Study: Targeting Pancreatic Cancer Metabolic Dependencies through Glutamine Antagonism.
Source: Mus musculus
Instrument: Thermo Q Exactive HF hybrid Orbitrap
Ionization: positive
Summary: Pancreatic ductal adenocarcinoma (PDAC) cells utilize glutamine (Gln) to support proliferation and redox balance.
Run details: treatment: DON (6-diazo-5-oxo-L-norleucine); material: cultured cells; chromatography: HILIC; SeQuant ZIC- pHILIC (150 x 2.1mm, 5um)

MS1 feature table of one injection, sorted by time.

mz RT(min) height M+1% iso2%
208.0012 24.80 4.8e4 - -
216.6887 24.80 4.8e4 - -
950.7357 24.80 4.7e4 - -
795.7369 24.80 4.5e4 - -
78.0529 24.80 4.4e4 - -
77.9622 24.80 4.3e4 - -
235.7024 24.80 3.2e4 - -
466.8543 24.83 2.4e5 - -
78.0192 24.83 2.3e5 - -
526.8297 24.83 2.1e5 - -
561.8271 24.83 2.1e5 - -
678.7675 24.83 2.0e5 - -
623.8266 24.83 2.0e5 - -
234.9837 24.83 1.7e5 - -
718.8006 24.83 1.5e5 - -
78.0078 24.83 1.5e5 - -
519.8229 24.83 1.4e5 - -
129.3010 24.83 1.4e5 - -
274.9936 24.83 1.4e5 - -
78.0310 24.83 1.3e5 - -
405.1981 24.83 1.3e5 - -
610.8636 24.83 1.2e5 - -
121.8434 24.83 1.1e5 - -
833.7815 24.83 1.1e5 - -
656.8009 24.83 1.1e5 - -
769.8098 24.83 1.1e5 - -
749.8017 24.83 1.1e5 - -
645.8097 24.83 1.1e5 - -
121.9313 24.83 1.0e5 - -
853.7918 24.83 1.0e5 - -
358.9172 24.83 9.7e4 - -
559.8538 24.83 9.5e4 - -
102.9745 24.83 9.5e4 - -
804.7295 24.83 8.7e4 - -
77.9836 24.83 8.2e4 - -
78.0254 24.83 7.7e4 - -
709.7838 24.83 7.6e4 - -
340.9956 24.83 7.5e4 - -
910.7202 24.83 7.1e4 - -
813.7735 24.83 7.1e4 - -
